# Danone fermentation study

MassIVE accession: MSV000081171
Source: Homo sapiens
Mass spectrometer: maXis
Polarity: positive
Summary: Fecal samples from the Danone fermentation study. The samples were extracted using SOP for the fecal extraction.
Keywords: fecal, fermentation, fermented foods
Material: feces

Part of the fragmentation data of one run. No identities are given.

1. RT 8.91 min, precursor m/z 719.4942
strong (>30%): 719.4940
medium (5-30%): 717.5227 226.9502
weak (<5%): 717.7329 717.0160 716.8018 716.4966 716.2847 716.2341 715.7101 697.0345 694.1160 684.4743 681.5750 582.8082 582.7670 489.2895 480.8859 472.9059 465.5429 455.6503 430.9048 384.8020 328.7066 320.8420 310.8327 268.7997 252.8724 200.1205 186.1234 89.0579

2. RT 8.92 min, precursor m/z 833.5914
strong (>30%): 830.5646 830.0633 829.5612 795.5529 737.5032 679.4667 621.4164 563.3749 505.3354 447.2923 389.2558 331.2318 302.2091 273.1870 244.1663 233.1779 226.9480 215.1439 186.1268 175.1334 117.0909 101.0957 99.0796
medium (5-30%): 831.0623 796.5406 738.5075 619.4041 506.3381 445.2728 418.7992 360.2497 331.7307 302.7104 157.1241 115.0740 81.0308

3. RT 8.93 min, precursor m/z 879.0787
strong (>30%): 845.5863 845.0839 844.5829
medium (5-30%): 846.5922 846.0802 844.0739 843.5760
weak (<5%): 875.5847 848.2242 847.1041 845.9560 845.5029 845.2401 844.9426 844.4571 844.4043 843.4899 839.5803 835.5709 807.5836 794.1828 777.5215 757.0058 601.1718 587.5534 540.7982 519.3127 464.3155 432.2888 386.9948 362.9377 320.8589 255.1539 226.9473 158.9615 133.0847

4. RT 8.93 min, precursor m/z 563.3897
strong (>30%): 561.3333 310.3082 282.2787 226.9526
medium (5-30%): 561.0278 560.5159 560.3940 517.3540 448.3000 447.2966 438.7874 437.2745 429.2886 389.2502 380.2414 342.2164 327.3416 313.1979 311.3164 302.2105 299.3070 283.2794 281.2935 267.1785 248.1588 247.8261 244.1704 233.1727 215.1453 186.1255 175.1332 158.9628 117.0917 99.0795 90.9775 81.0314

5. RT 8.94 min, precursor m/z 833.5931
strong (>30%): 830.5588 830.0721 829.5604 737.5089 679.4540 621.4190 563.3806 505.3367 447.2896 389.2628 331.2296 302.2083 273.1866 244.1665 233.1741 215.1453 206.1398 186.1239 175.1322 157.1234 117.0910 115.0752 99.0802
medium (5-30%): 831.0686 795.5472 738.5084 680.4646 619.4044 360.2529 331.7272 302.7092 235.1579 226.9490 159.1365 101.0956 81.0311

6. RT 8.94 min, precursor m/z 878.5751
strong (>30%): 845.5880 845.0847 844.5854
medium (5-30%): 846.0877 844.0855 843.5790
weak (<5%): 875.6479 875.6029 875.1120 874.6116 874.5817 847.1173 846.5826 844.9678 844.8745 844.4727 844.3037 843.7061 843.4960 843.0456 835.5634 778.5438 226.9491

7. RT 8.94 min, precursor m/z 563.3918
strong (>30%): 561.3269 310.3120 282.2781 186.1233
medium (5-30%): 561.4143 560.7123 560.3829 467.3080 447.2945 438.2769 390.2710 389.2476 380.7462 362.9309 351.2274 327.3439 322.7071 311.3133 309.3258 299.3063 281.2981 273.1921 273.1645 248.1671 247.8306 244.1656 233.1759 226.9501 215.1494 175.1348 158.9624 157.1189 157.1013 115.0764 90.9770 81.0318

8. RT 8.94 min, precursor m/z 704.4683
strong (>30%): 704.4738
medium (5-30%): 701.9979 681.9688 681.4719 430.9122 365.1343 226.9504
weak (<5%): 702.5018 702.1760 701.5114 701.4031 701.2307 700.9748 690.6311 682.4816 670.4424 669.8492 660.9400 655.2956 643.4202 601.4166 588.7459 566.8901 516.2488 498.9210 371.2432 362.9256 362.8666 337.8568 308.1772 294.9351 268.9566 267.1757 216.9137 200.9542 158.9669

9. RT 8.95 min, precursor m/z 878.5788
strong (>30%): 845.5883 845.0857 844.5838
medium (5-30%): 846.5894 846.0876 844.0783 843.5722
weak (<5%): 878.5812 876.0884 875.6160 875.5735 875.0753 874.5913 855.5657 847.1087 845.9406 845.7566 845.4692 845.4146 844.9491 844.7856 844.7175 844.1550 836.5599 836.0916 298.9689 271.1526 226.9525 200.9543 117.0922

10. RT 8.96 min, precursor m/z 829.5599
strong (>30%): 829.5610
medium (5-30%): 827.5849 807.0613 806.5603 796.5505 795.5385 777.5220 737.4960 679.4700 677.4457 622.4222 621.4197 564.3869 563.3788 505.3368 503.3212 447.2944 389.2506 284.8150 273.1873 264.1802 244.1674 233.1776 226.9518 216.9209 206.1398 186.1248 184.8883 175.1320 157.1209 157.1037 117.0915 115.0752 101.0956 99.0816 81.0333

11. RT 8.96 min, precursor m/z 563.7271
strong (>30%): 310.3106 282.2804
medium (5-30%): 561.3259 560.6937 560.5131 560.3757 487.3330 466.2932 448.2977 447.2925 438.2959 430.9169 409.2715 389.2459 380.2373 331.7320 328.3426 327.3377 313.1971 311.3147 309.3208 299.3059 283.2801 281.2926 273.1854 267.1767 248.1642 247.8319 244.1615 226.9490 186.1233 175.1306 158.9660 117.0899 115.0776 81.0329

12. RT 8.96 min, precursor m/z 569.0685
strong (>30%): 566.5717 389.2468 311.3149 310.3119 283.2888 282.2783 226.9541 186.1225
medium (5-30%): 565.5673 563.3832 505.3359 447.3039 438.7853 430.9205 429.2897 362.9295 327.3323 309.3283 305.8699 294.9381 273.1840 248.1654 247.8289 158.9639 81.0304

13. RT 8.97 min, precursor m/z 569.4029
strong (>30%): 567.5658 566.5726 563.3804 505.3266 447.3000 389.2538 387.2278 380.2487 371.2423 331.2245 329.1909 311.3140 310.3079 299.3083 283.2816 282.2761 247.8284 226.9516 197.1153 186.1246 117.0916 81.0314
medium (5-30%): 362.9317 328.3414 157.1229

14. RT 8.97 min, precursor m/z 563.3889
strong (>30%): 310.3093 282.2803
medium (5-30%): 561.3862 561.3303 561.0453 560.7005 525.3606 505.3393 503.3217 467.3062 447.2890 390.2513 380.2468 327.3394 311.3179 309.3244 302.2072 299.3066 285.8564 283.2794 281.2968 273.1881 267.1744 247.8283 244.1643 233.1750 226.9490 215.1436 186.1220 175.1315 158.9617 157.1023 117.0907 90.9776 87.0421 81.0309

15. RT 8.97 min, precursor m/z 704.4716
strong (>30%): 704.4713
medium (5-30%): 702.4968 701.9933 430.9094 365.1318 362.9261 226.9514
weak (<5%): 702.7158 702.1638 700.9381 690.6578 681.4995 681.4504 669.4432 664.9572 659.7632 654.8999 652.9337 649.9499 580.7156 564.7101 496.3384 447.0293 405.2841 401.9295 353.8912 344.7903 337.1013 226.9027 206.1393 200.9579 189.0940 184.8868 158.9631 115.0833 90.9748

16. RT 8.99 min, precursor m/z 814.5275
strong (>30%): 814.5394
medium (5-30%): 812.5716 812.0565 791.5355
weak (<5%): 811.9935 792.0281 770.0150 769.0334 764.8571 763.8609 763.5101 762.5046 737.5413 678.6052 587.5561 422.2071 417.7704 342.7569 341.1911 337.1068 264.1799 258.1645 255.1593 252.8740 244.1455 243.9497 233.1763 226.9496 203.1318 185.8910 184.8906 175.1361 158.9635 157.1214 150.1318 87.0420

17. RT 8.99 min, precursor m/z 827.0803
strong (>30%): 827.0814 823.5620 823.0497 822.8981 807.5676 807.0653 806.5640 777.5391 587.5477 299.7334 226.9532 175.1352
medium (5-30%): 824.6068 824.5516 824.0652 823.2422 822.5799 808.0584 737.5022 679.4535 677.4422 621.4149 588.5537 563.3709 447.2974 445.2725 420.7872 389.2510 233.1749 216.9204 215.1517 197.1135 158.9673 117.0897 99.0796 87.0453

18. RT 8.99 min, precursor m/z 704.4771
strong (>30%): 704.4746
medium (5-30%): 702.4968 701.9874 701.4429 701.3831 700.4722 681.9679 666.1835 652.4533 430.9140 365.1350 305.8794 226.9516 184.8888 158.9639 115.0751
weak (<5%): 702.1306 701.6497 701.1111 700.8083 681.1309 643.4487 601.9488 560.7350 525.3750 498.8992 447.0019 415.9399 402.7772 363.9217 362.9266 337.1114 311.8374 226.9044 90.9771

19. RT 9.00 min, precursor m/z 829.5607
strong (>30%): 829.5613
medium (5-30%): 827.5804 827.0803 806.5568 244.1663
weak (<5%): 807.5707 807.0506 795.5514 778.0299 738.5101 737.4988 735.4960 679.4567 622.4184 621.4167 563.3711 505.3401 447.2955 389.2502 360.2473 331.2265 302.2066 273.1863 233.1751 226.9518 215.1457 214.1361 206.1456 186.1246 175.1340 117.0900 115.0739 101.0958 99.0804 87.0448 81.0303

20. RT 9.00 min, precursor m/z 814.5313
strong (>30%): 814.5358
medium (5-30%): 812.5590 812.0613 792.5228 791.5369 87.0435
weak (<5%): 812.9996 811.5165 810.5975 810.5250 792.0336 791.1879 788.3433 786.0207 763.5461 763.0182 762.5209 734.0026 679.4326 678.6107 602.9255 591.3669 545.3574 476.8439 417.2530 362.9323 346.7833 338.1125 302.2114 287.1868 284.8187 233.1803 226.9556 200.1251 101.0988 99.0818

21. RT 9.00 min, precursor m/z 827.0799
strong (>30%): 827.0848 823.5501 807.5588 807.0598 806.5601
medium (5-30%): 824.6163 824.5474 823.2321 823.0558 822.9077 822.5658 808.0585 793.5245 778.0369 777.5330 738.5098 737.5076 621.4276 619.4253 588.5455 587.5462 563.3761 524.8335 505.3359 447.2951 389.2519 359.2062 313.2013 287.1877 233.1758 226.9481 218.9182 157.1215 101.0940 87.0440

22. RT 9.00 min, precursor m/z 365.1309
strong (>30%): 365.1353
medium (5-30%): 226.9512 90.9763
weak (<5%): 363.2388 363.2120 363.1782 355.3307 322.9720 293.1287 252.8955 227.9562 184.8846 182.8980 158.9659 99.0482

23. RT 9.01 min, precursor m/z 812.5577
strong (>30%): 812.5640 792.5400 792.0355 791.5342 226.9532 87.0439
medium (5-30%): 811.0145 809.6874 809.0615 808.9466 808.5427 793.5488 793.0226 788.7256 769.5390 769.0406 768.5423 764.8635 763.5085 763.0068 762.5225 741.4933 649.4237 559.3480 457.2865 415.2335 404.9170 371.2415 348.8732 318.7972 300.1598 183.0647 158.9652

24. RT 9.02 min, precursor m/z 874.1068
strong (>30%): 874.1052 845.0859 844.5815
medium (5-30%): 872.5757 871.5835 846.0763 845.5928 844.0914 843.5912 593.2781 563.3818 533.2509 226.9515 158.9622
weak (<5%): 872.5021 872.1105 871.1424 870.1307 856.8023 849.5685 844.8802 843.5394 741.3179 679.4601 603.9172 594.2836 560.5272 559.5193 362.9284 291.2186 273.1855 267.1768 216.9195 200.9497 169.0398 90.9774

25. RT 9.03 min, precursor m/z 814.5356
strong (>30%): 814.5348
medium (5-30%): 812.5616 812.0596 791.5322
weak (<5%): 811.6368 808.2907 793.0391 792.5477 792.0328 791.4612 786.0158 785.5129 771.0070 770.0301 769.0422 764.5284 763.0021 762.5137 739.5162 587.5381 533.3292 515.3314 475.2878 430.9189 420.8949 337.1081 316.2015 299.1484 258.1609 233.1743 226.9464 221.1371 203.1276 175.1307 117.0892 87.0440

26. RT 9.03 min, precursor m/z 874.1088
strong (>30%): 874.1055 845.0839 844.5837
medium (5-30%): 872.5848 871.6348 871.5731 871.1199 846.0833 845.5902 843.5754 593.2767 505.3364 226.9557
weak (<5%): 872.3515 872.1129 870.3751 850.5845 849.5750 846.5945 844.9987 844.5153 844.0717 829.5585 820.8837 599.7534 563.3741 559.5144 533.2634 498.9038 472.9229 460.2191 446.7159 430.9098 362.9926 337.1056 313.1956

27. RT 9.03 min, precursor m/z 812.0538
strong (>30%): 812.0657 792.5394 792.0369 791.5359 87.0446
medium (5-30%): 809.5883 809.5415 809.4814 809.1861 809.0594 808.5854 808.5349 808.0537 792.4050 769.5236 769.0317 763.0250 762.5118 747.5081 684.4642 678.6195 591.3693 587.5504 531.3088 371.2296 285.1691 261.1724 226.9469 200.9553

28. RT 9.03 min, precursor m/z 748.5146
strong (>30%): 748.5118
medium (5-30%): 746.5471 746.0359 745.8539 745.5098 745.4271 745.1796 744.8400 678.5956 243.9404 226.9500
weak (<5%): 746.5987 746.3441 746.1640 725.4552 680.4858 680.4415 679.6007 677.4743 675.9493 670.4715 660.7989 514.8817 474.9397 426.2773 389.3637 365.1390 338.9402 269.8638 264.1788 243.1581 209.0760 200.9576 166.1214 158.9627 144.0797

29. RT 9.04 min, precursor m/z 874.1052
strong (>30%): 874.1058
medium (5-30%): 872.5950 871.6311 845.5863 845.0856 844.5825 226.9504
weak (<5%): 872.4343 872.3336 872.1296 871.9946 871.5776 871.1268 870.5920 863.6070 844.4765 844.0676 843.5655 831.8635 830.5725 779.4867 737.4973 702.8724 679.4667 621.4310 594.2769 593.2542 592.2610 564.3723 559.5483 533.2614 273.1845 235.1576 158.9600 132.0429 117.0904

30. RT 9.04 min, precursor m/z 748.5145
strong (>30%): 748.5175
medium (5-30%): 746.5378 746.1898 746.0665 745.8528 745.1802 744.8455 679.6311 678.6093 590.4089 226.9523 81.0333
weak (<5%): 746.6525 746.0039 745.7927 745.4979 745.4290 744.6276 744.4980 727.4946 725.4764 719.5082 718.7797 706.4608 625.7264 473.8354 419.3064 400.9227 337.8531 303.1889 296.9021 262.1958 216.9206 200.9567 166.1256 135.0001

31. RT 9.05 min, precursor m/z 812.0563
strong (>30%): 812.0569 792.0356 791.5317
medium (5-30%): 810.0756 809.0508 808.0493 793.0358 792.5466 768.5334 764.5216 763.0213 762.5103 739.5082 707.4698 603.4012 587.5352 526.1481 475.3014 473.2651 469.3152 365.1400 302.2046 277.1441 226.9441 203.1272 185.8898 158.9643 139.0728 117.0893 87.0431

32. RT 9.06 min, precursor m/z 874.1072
strong (>30%): 874.1058
medium (5-30%): 872.5913 871.6218 871.1234
weak (<5%): 872.1213 871.9998 871.0653 870.6164 870.1145 845.5796 845.0844 845.0246 844.5886 843.5989 795.5618 737.5175 621.4166 594.2740 593.2752 563.3833 561.3804 533.2527 505.3342 430.9192 233.1718 226.9516 175.1353 158.9625 117.0902

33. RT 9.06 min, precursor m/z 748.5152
strong (>30%): 748.5150
medium (5-30%): 746.5433 745.5170 745.1869 744.8461
weak (<5%): 746.0377 745.7614 745.5975 745.4502 744.5783 741.4765 738.0352 737.0915 727.9926 727.4722 702.2068 679.5934 678.5984 655.9588 430.9224 389.8486 374.2675 342.7741 262.1997 226.9616 202.9018 107.0914 90.9805 81.0312

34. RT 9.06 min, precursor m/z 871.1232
strong (>30%): 869.5723 868.5783 868.1009 867.5723 867.1003 857.0816 854.6022 853.5710 796.5605 786.0222 737.4960 721.0400 679.4604 622.4402 621.4185 619.4058 593.2815 592.2644 563.3732 505.3374 504.3056 498.8975 488.3295 445.2832 430.9207 331.2043 273.1899 226.9514 175.1342 158.9641 117.0890 115.0745

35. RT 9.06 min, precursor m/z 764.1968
strong (>30%): 764.1910
medium (5-30%): 762.5206 762.1865 352.8023 226.9509 216.9307
weak (<5%): 761.8857 761.5179 760.9543 744.8499 744.4410 733.4924 733.1013 731.7486 720.4786 716.6906 710.5066 621.4045 583.3891 525.8539 430.9122 362.9111 313.2132 302.6959 285.8102 252.8796 247.8305 218.9208 200.9515 101.0687

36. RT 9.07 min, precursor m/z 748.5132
strong (>30%): 748.5139
medium (5-30%): 745.5122 745.1766 744.8433 184.8850
weak (<5%): 746.8335 746.5527 746.0533 745.8414 745.5813 745.4169 745.3453 738.4966 710.8588 710.2393 701.2185 678.5937 661.4542 533.2745 353.2299 311.9185 273.2005 252.8723 230.1913 226.9508 206.1381 200.9530 170.0306

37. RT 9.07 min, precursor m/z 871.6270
strong (>30%): 871.6287 679.4601 563.3754 447.2906 389.2572 226.9538
medium (5-30%): 870.1181 869.6578 867.5672 866.2841 866.2430 863.5998 863.1119 853.5836 795.5383 737.5015 736.4761 735.4700 680.4719 677.4435 622.4103 593.2723 561.3716 506.3303 505.3348 445.2789 233.1750 117.0870 115.0753 87.0439

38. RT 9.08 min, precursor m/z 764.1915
strong (>30%): 764.1905
medium (5-30%): 762.5289 733.4909 226.9502
weak (<5%): 762.2015 761.8572 761.5402 737.5048 733.9839 727.9825 727.4827 726.3652 590.0947 561.3680 438.2877 430.9171 402.9398 362.9252 352.7926 312.3738 305.8859 218.9203 216.9157 200.1207 150.1368 117.0872 101.0692

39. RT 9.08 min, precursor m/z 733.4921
strong (>30%): 733.4895
medium (5-30%): 731.5059 731.0153 729.5159 721.1097 711.5112 710.9862 710.4839 704.4567 699.4786 695.2403 689.9673 689.4253 664.9506 430.9150 284.8232 226.9503 184.8889 169.1446 158.9637 157.1243 99.0823
weak (<5%): 726.2732 698.9691 698.4371 678.5978 675.9111 670.4516 669.4780 565.9472 373.2289 370.2267 346.7787 293.9582 204.1325 186.1217

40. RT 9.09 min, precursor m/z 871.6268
strong (>30%): 871.6228 679.4603 621.4204 505.3355 447.2946 226.9510 117.0904
medium (5-30%): 868.5732 863.6187 853.5851 844.5789 795.5530 737.5013 680.4668 677.4420 622.4194 619.3969 593.2776 566.8925 564.3834 563.3737 533.2568 430.9132 389.2533 362.9282 360.2330 271.1538 244.1659 175.1315 87.0452 81.0331
